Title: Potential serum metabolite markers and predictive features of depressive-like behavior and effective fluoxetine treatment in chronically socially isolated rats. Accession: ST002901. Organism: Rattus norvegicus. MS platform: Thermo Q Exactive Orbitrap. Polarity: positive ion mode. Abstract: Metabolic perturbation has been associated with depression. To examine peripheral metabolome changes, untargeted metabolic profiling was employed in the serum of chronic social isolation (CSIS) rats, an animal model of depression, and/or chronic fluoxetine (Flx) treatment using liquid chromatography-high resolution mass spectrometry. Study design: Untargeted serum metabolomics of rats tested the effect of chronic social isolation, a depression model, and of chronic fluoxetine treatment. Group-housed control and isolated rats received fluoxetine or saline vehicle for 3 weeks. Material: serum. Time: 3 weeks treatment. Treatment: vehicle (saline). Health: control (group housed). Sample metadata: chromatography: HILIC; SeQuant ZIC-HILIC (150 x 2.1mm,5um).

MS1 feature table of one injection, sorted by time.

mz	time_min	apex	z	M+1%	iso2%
245.160	9.85	4.9e5	-	-	-
136.075	9.85	2.2e5	-	-	-
192.101	9.85	8.2e4	-	-	-
875.068	9.90	2.6e5	1	83	-
872.074	9.96	3.4e5	-	-	-
339.047	9.96	1.4e5	-	-	-
823.063	9.96	1.3e5	-	-	-
712.066	10.01	1.2e6	-	-	-
118.094	10.01	1.2e6	-	-	-
552.058	10.01	9.6e5	-	-	-
553.057	10.01	9.0e5	-	-	-
342.043	10.01	7.5e5	-	-	-
393.049	10.01	4.4e5	-	-	-
550.061	10.01	4.3e5	-	-	-
497.057	10.01	3.9e5	-	-	-
499.054	10.01	3.9e5	-	-	-
873.072	10.01	3.2e5	-	-	-
118.050	10.01	3.0e5	-	-	-
275.196	10.01	2.8e5	-	-	-
442.058	10.01	2.6e5	-	-	-
603.061	10.01	2.4e5	-	-	-
450.046	10.01	2.4e5	-	-	-
130.067	10.07	1.5e6	-	-	-
121.064	10.07	1.0e6	-	-	-
91.054	10.07	8.2e5	-	-	-
127.075	10.07	8.1e5	-	-	-
191.104	10.07	6.3e5	-	-	-
160.075	10.07	4.2e5	-	-	-
67.042	10.07	3.7e5	-	-	-
144.081	10.07	2.6e5	-	-	-
83.069	10.07	1.2e5	-	-	-
255.133	10.12	1.4e6	-	-	-
295.128	10.12	6.8e5	-	-	-
362.143	10.12	5.6e5	-	-	-
79.029	10.12	4.3e5	-	-	-
85.028	10.12	4.1e5	-	-	-
213.982	10.12	3.9e5	-	-	-
145.049	10.12	2.9e5	-	-	-
273.120	10.17	4.2e5	-	-	-
84.911	10.22	1.5e6	-	-	-
201.990	10.22	4.5e5	-	-	-
246.992	10.22	2.7e5	-	-	-
203.987	10.22	2.5e5	-	-	-
312.110	10.22	2.2e5	-	-	-
815.696	10.22	1.6e5	1	41	-
160.096	10.28	7.0e5	-	-	-
124.088	10.28	1.9e5	-	-	-
344.096	10.28	1.2e5	-	-	-
786.596	10.28	1.1e5	-	-	-
525.373	10.28	1.0e5	-	-	-
79.041	10.28	1.0e5	-	-	-
98.060	10.28	9.6e4	-	-	-
382.270	10.28	5.5e4	-	-	-
496.338	10.33	1.1e6	-	-	-
158.081	10.33	6.0e5	-	-	-
520.338	10.33	5.9e5	1	21	-
124.039	10.33	3.4e5	-	-	-
216.123	10.33	1.3e5	-	-	-
212.095	10.33	1.3e5	-	-	-
810.597	10.33	1.1e5	-	-	-
545.342	10.33	1.1e5	-	-	-
494.322	10.33	5.7e4	-	-	-
245.149	10.39	1.4e6	-	-	-
178.086	10.39	1.1e6	-	-	-
456.185	10.39	4.9e5	-	-	-
280.138	10.39	2.4e5	-	-	-
522.354	10.39	2.3e5	-	-	-
171.149	10.39	1.8e5	-	-	-
204.123	10.39	1.7e5	-	-	-
782.566	10.39	1.3e5	-	-	-
114.091	10.39	1.1e5	-	-	-
759.570	10.39	9.5e4	-	-	-
138.995	10.44	1.6e6	-	-	-
141.113	10.44	1.5e6	1	7	3
154.990	10.44	1.3e6	-	-	-
62.060	10.44	1.1e6	-	-	-
197.000	10.44	1.0e6	-	-	-
110.020	10.44	9.1e5	-	-	-
125.937	10.44	6.7e5	-	-	-
123.055	10.44	4.7e5	-	-	-
224.011	10.44	3.9e5	-	-	-
223.988	10.44	2.7e5	-	-	-
127.935	10.44	2.6e5	-	-	-
181.014	10.44	2.3e5	-	-	-
184.985	10.44	2.2e5	-	-	-
80.993	10.44	8.1e4	-	-	-
76.076	10.44	6.3e4	-	-	-
81.047	10.44	5.5e4	-	-	-
703.572	10.44	5.2e4	-	-	-
222.113	10.44	4.1e4	-	-	-
97.076	10.44	3.0e4	-	-	-
162.112	10.50	1.4e6	-	-	-
127.123	10.50	6.1e5	-	-	-
134.081	10.50	5.8e5	-	-	-
182.057	10.50	5.5e5	-	-	-
534.294	10.50	2.4e5	-	-	-
196.073	10.50	2.0e5	-	-	-
262.128	10.50	1.7e5	-	-	-
194.117	10.50	1.6e5	-	-	-
146.117	10.50	1.6e5	-	-	-
558.294	10.50	1.2e5	-	-	-
562.326	10.50	1.2e5	-	-	-
192.102	10.50	4.4e4	-	-	-
111.092	10.50	3.8e4	-	-	-
81.047	10.50	3.8e4	-	-	-
114.892	10.55	3.9e5	-	-	-
233.078	10.55	2.1e5	-	-	-
259.092	10.55	1.8e5	-	-	-
190.912	10.55	1.6e5	-	-	-
191.982	10.55	1.2e5	-	-	-
582.294	10.55	7.2e4	-	-	-
139.914	10.55	5.6e4	-	-	-
560.310	10.55	4.8e4	-	-	-
247.094	10.55	3.6e4	-	-	-
152.022	10.55	3.2e4	-	-	-
112.896	10.61	1.4e6	-	-	-
166.950	10.61	7.3e5	-	-	-
280.818	10.61	5.9e5	-	-	-
83.058	10.61	4.7e5	-	-	-
212.956	10.61	4.6e5	-	-	-
282.815	10.61	4.0e5	-	-	-
274.873	10.61	3.7e5	-	-	-
448.740	10.61	2.7e5	-	-	-
532.701	10.61	2.1e5	-	-	-
364.779	10.61	2.1e5	-	-	-
534.699	10.61	2.0e5	-	-	-
450.738	10.61	2.0e5	-	-	-
334.873	10.61	1.9e5	-	-	-
442.795	10.61	1.8e5	-	-	-
616.662	10.61	1.7e5	-	-	-
366.777	10.61	1.5e5	-	-	-
196.857	10.61	1.4e5	-	-	-
168.949	10.61	1.3e5	-	-	-
618.660	10.61	1.2e5	-	-	-
380.878	10.61	1.1e5	-	-	-
164.935	10.61	1.0e5	-	-	-
296.917	10.61	9.9e4	-	-	-
418.834	10.61	9.4e4	-	-	-
700.623	10.61	9.2e4	-	-	-
702.621	10.61	8.6e4	-	-	-
284.813	10.61	8.2e4	-	-	-
356.050	10.61	7.8e4	-	-	-
464.839	10.61	7.0e4	-	-	-
784.584	10.61	5.8e4	-	-	-
198.854	10.61	5.6e4	-	-	-
256.982	10.61	5.5e4	-	-	-
277.104	10.61	4.4e4	-	-	-
156.102	10.61	2.7e4	-	-	-
133.063	10.61	2.6e4	-	-	-
796.612	10.66	1.3e6	-	-	-
294.842	10.66	1.0e6	-	-	-
546.727	10.66	9.2e5	-	-	-
878.575	10.66	9.0e5	-	-	-
880.573	10.66	8.4e5	-	-	-
462.765	10.66	7.9e5	-	-	-
83.063	10.66	5.1e5	-	-	-
714.649	10.66	4.8e5	-	-	-
304.862	10.66	4.5e5	-	-	-
210.882	10.66	4.3e5	-	-	-
798.610	10.66	4.0e5	-	-	-
378.803	10.66	3.8e5	-	-	-
220.901	10.66	3.4e5	-	-	-
126.920	10.66	3.3e5	-	-	-
136.940	10.66	2.9e5	-	-	-
80.987	10.66	2.3e5	-	-	-
358.834	10.66	1.7e5	-	-	-
526.757	10.66	1.6e5	-	-	-
502.795	10.66	1.3e5	-	-	-
121.016	10.66	1.2e5	-	-	-
250.912	10.66	1.1e5	-	-	-
610.718	10.66	8.8e4	-	-	-
670.718	10.66	8.2e4	-	-	-
214.954	10.66	7.7e4	-	-	-
276.871	10.66	7.6e4	-	-	-
528.755	10.66	7.0e4	-	-	-
352.815	10.66	6.5e4	-	-	-
250.050	10.66	5.2e4	-	-	-
268.854	10.66	4.8e4	-	-	-
368.424	10.66	3.4e4	-	-	-
100.039	10.66	3.1e4	-	-	-
163.098	10.72	1.1e5	-	-	-
129.104	10.72	4.1e4	-	-	-
360.832	10.72	3.4e4	-	-	-
130.065	10.72	2.8e4	-	-	-
144.048	10.78	1.0e6	-	-	-
127.050	10.78	9.0e5	-	-	-
62.060	10.78	5.7e5	-	-	-
146.081	10.78	4.5e5	-	-	-
83.064	10.78	2.9e5	-	-	-
86.060	10.78	2.5e5	-	-	-
520.339	10.78	2.3e5	-	-	-
225.086	10.78	1.1e5	-	-	-
83.040	10.78	7.6e4	-	-	-
110.060	10.78	7.4e4	-	-	-
143.081	10.78	4.3e4	-	-	-
74.096	10.83	1.5e6	-	-	-
144.982	10.83	8.8e5	-	-	-
123.085	10.83	8.1e5	-	-	-
102.091	10.83	6.7e5	-	-	-
130.159	10.83	5.3e5	-	-	-
245.149	10.83	4.1e5	-	-	-
108.068	10.83	3.3e5	-	-	-
148.097	10.83	2.0e5	-	-	-
126.055	10.83	1.2e5	-	-	-
76.039	10.83	8.5e4	-	-	-
83.058	10.88	5.5e5	-	-	-
128.070	10.88	3.2e5	-	-	-
85.027	10.88	3.1e5	-	-	-
139.119	10.88	2.9e5	-	-	-
66.034	10.88	1.6e5	-	-	-
142.086	10.88	1.4e5	-	-	-
127.012	10.88	1.3e5	-	-	-
162.125	10.94	1.6e6	-	-	-
162.135	10.94	1.5e6	-	-	-
162.127	10.94	1.5e6	-	-	-
60.081	10.94	6.3e5	-	-	-
144.065	10.94	5.4e5	-	-	-
134.081	10.94	5.3e5	-	-	-
361.172	10.94	3.9e5	-	-	-
197.001	10.94	2.5e5	-	-	-
279.191	10.94	2.3e5	-	-	-
426.216	10.94	1.8e5	-	-	-
83.068	10.94	1.2e5	-	-	-
73.088	10.94	1.1e5	-	-	-
83.051	10.94	9.5e4	-	-	-
82.042	10.94	8.4e4	-	-	-
83.067	10.94	7.3e4	-	-	-
162.057	10.99	9.0e5	-	-	-
162.085	10.99	6.0e5	-	-	-
162.091	10.99	5.1e5	-	-	-
162.076	10.99	4.3e5	-	-	-
85.028	10.99	3.7e5	-	-	-
162.140	10.99	3.7e5	-	-	-
162.081	10.99	3.6e5	-	-	-
162.163	10.99	3.3e5	-	-	-
154.990	10.99	2.8e5	-	-	-
60.080	10.99	1.8e5	-	-	-
120.055	10.99	1.3e5	-	-	-
85.025	10.99	1.2e5	-	-	-
182.985	11.05	9.3e5	-	-	-
61.040	11.05	7.1e5	-	-	-
88.076	11.05	5.1e5	-	-	-
90.091	11.05	4.6e5	-	-	-
138.995	11.05	2.5e5	-	-	-
179.062	11.05	2.4e5	-	-	-
102.128	11.05	1.7e5	-	-	-
125.015	11.10	4.3e5	-	-	-
146.980	11.10	4.1e5	-	-	-
60.056	11.10	4.0e5	-	-	-
209.054	11.10	1.7e5	-	-	-
132.065	11.15	1.1e6	-	-	-
218.919	11.15	2.3e5	-	-	-
219.133	11.21	1.2e6	-	-	-
105.045	11.21	1.1e6	-	-	-
704.866	11.21	7.0e5	-	-	-
474.939	11.21	6.7e5	-	-	-
362.902	11.21	5.4e5	-	-	-
216.922	11.21	4.8e5	-	-	-
146.019	11.21	4.0e5	-	-	-
377.944	11.21	3.0e5	-	-	-
80.948	11.21	2.8e5	-	-	-
64.004	11.21	2.6e5	-	-	-
778.358	11.21	2.5e5	-	-	-
64.028	11.21	2.1e5	-	-	-
132.987	11.21	2.0e5	-	-	-
105.070	11.21	1.5e5	-	-	-
284.909	11.21	1.4e5	-	-	-
650.894	11.21	1.3e5	-	-	-
364.930	11.26	1.3e6	-	-	-
65.013	11.26	1.3e6	-	-	-
90.980	11.26	9.2e5	-	-	-
636.879	11.26	8.8e5	-	-	-
226.933	11.26	3.5e5	-	-	-
294.925	11.26	3.4e5	-	-	-
556.859	11.26	1.8e5	-	-	-
458.944	11.26	1.6e5	-	-	-
149.018	11.26	1.2e5	-	-	-
83.021	11.26	1.1e5	-	-	-
291.166	11.26	1.0e5	-	-	-
775.915	11.32	1.6e6	-	-	-
106.039	11.32	1.4e6	-	-	-
792.370	11.32	1.3e6	-	-	-
105.039	11.32	1.3e6	-	-	-
94.062	11.32	1.2e6	-	-	-
64.018	11.32	1.2e6	1	11	-
131.081	11.32	1.1e6	-	-	-
860.357	11.32	7.4e5	-	-	-
205.056	11.32	6.3e5	-	-	-
64.021	11.32	5.3e5	-	-	-
807.376	11.32	4.9e5	-	-	-
105.047	11.32	4.9e5	-	-	-
314.019	11.32	4.9e5	-	-	-
90.973	11.32	4.7e5	-	-	-
826.862	11.32	3.7e5	-	-	-
690.888	11.32	3.7e5	-	-	-
841.367	11.32	3.6e5	-	-	-
792.868	11.32	3.3e5	-	-	-
517.981	11.32	3.3e5	-	-	-
64.019	11.32	3.2e5	-	-	-
125.076	11.32	3.2e5	-	-	-
64.012	11.32	3.1e5	-	-	-
64.022	11.32	3.1e5	-	-	-
64.011	11.32	2.8e5	-	-	-
105.053	11.32	2.6e5	-	-	-
637.408	11.32	2.5e5	-	-	-
64.029	11.32	2.4e5	-	-	-
382.006	11.32	2.1e5	-	-	-
90.981	11.32	1.6e5	-	-	-
133.000	11.32	1.5e5	-	-	-
446.933	11.32	1.4e5	-	-	-
90.986	11.32	1.3e5	-	-	-
62.982	11.32	1.0e5	-	-	-
74.060	11.37	7.8e5	-	-	-
62.986	11.37	2.3e5	-	-	-
158.973	11.37	2.0e5	-	-	-
90.966	11.37	9.9e4	-	-	-
175.107	11.43	1.5e6	-	-	-
222.046	11.43	1.5e6	-	-	-
137.051	11.43	1.4e6	-	-	-
177.074	11.43	1.3e6	-	-	-
355.046	11.43	8.5e5	-	-	-
813.380	11.43	6.7e5	-	-	-
64.010	11.43	3.2e5	-	-	-
70.540	11.43	2.6e5	-	-	-
64.002	11.43	2.0e5	-	-	-
64.024	11.43	1.8e5	-	-	-
158.953	11.43	1.8e5	-	-	-
105.032	11.43	1.7e5	-	-	-
818.859	11.43	1.1e5	-	-	-
144.102	11.48	1.6e6	-	-	-
784.864	11.48	1.3e6	1	19	-
811.850	11.48	1.0e6	-	-	-
296.942	11.48	8.5e5	-	-	-
158.958	11.48	8.0e5	-	-	-
839.338	11.48	7.0e5	-	-	-
709.870	11.48	6.6e5	-	-	-
845.844	11.48	6.2e5	-	-	-
82.026	11.48	4.9e5	-	-	-
607.889	11.48	4.5e5	-	-	-
542.926	11.48	4.3e5	-	-	-
362.907	11.48	4.0e5	-	-	-
85.649	11.48	4.0e5	-	-	-
601.382	11.48	3.5e5	2	50	-
93.203	11.48	3.1e5	-	-	-
64.020	11.48	2.3e5	-	-	-
814.875	11.48	2.2e5	-	-	-
107.727	11.48	2.0e5	-	-	-
90.730	11.48	2.0e5	-	-	-
226.915	11.48	1.8e5	-	-	-
226.930	11.48	1.8e5	-	-	-
488.872	11.48	1.8e5	-	-	-
105.031	11.48	1.8e5	-	-	-
567.389	11.48	1.7e5	-	-	-
122.057	11.48	1.6e5	-	-	-
526.932	11.48	1.6e5	-	-	-
642.384	11.48	1.5e5	-	-	-
226.978	11.48	1.4e5	-	-	-
105.051	11.48	1.2e5	-	-	-
173.983	11.48	1.1e5	-	-	-
62.986	11.53	1.4e6	-	-	-
70.540	11.53	1.0e6	-	-	-
133.006	11.53	1.0e6	-	-	-
805.344	11.53	9.1e5	-	-	-
743.863	11.53	8.9e5	-	-	-
64.013	11.53	8.6e5	-	-	-
852.852	11.53	8.1e5	1	25	-
777.857	11.53	8.1e5	-	-	-
771.351	11.53	6.9e5	-	-	-
703.364	11.53	6.8e5	-	-	-
78.095	11.53	6.0e5	-	-	-
669.370	11.53	5.8e5	2	48	-
675.876	11.53	5.7e5	-	-	-
532.894	11.53	3.5e5	-	-	-
573.895	11.53	3.2e5	-	-	-
610.913	11.53	3.2e5	-	-	-
678.900	11.53	2.8e5	-	-	-
498.938	11.53	2.6e5	-	-	-
132.008	11.53	2.0e5	-	-	-
846.345	11.53	1.6e5	-	-	-
124.723	11.53	1.5e5	-	-	-
594.919	11.53	1.4e5	-	-	-
231.120	11.53	9.3e4	-	-	-
737.357	11.59	8.2e5	2	46	-
144.982	11.59	5.8e5	-	-	-
873.332	11.59	5.1e5	2	85	-
217.104	11.59	3.8e5	-	-	-
879.837	11.59	3.5e5	2	60	-
746.887	11.59	2.0e5	-	-	-
304.894	11.59	2.0e5	-	-	-
242.075	11.59	1.5e5	-	-	-
160.076	11.59	1.5e5	-	-	-
140.068	11.64	1.5e6	-	-	-
153.991	11.64	1.2e6	-	-	-
110.027	11.64	7.0e5	-	-	-
641.882	11.64	5.0e5	-	-	-
146.980	11.64	3.0e5	-	-	-
518.321	11.64	2.6e5	-	-	-
812.351	11.64	2.5e5	-	-	-
717.880	11.64	2.5e5	-	-	-
420.884	11.64	2.3e5	-	-	-
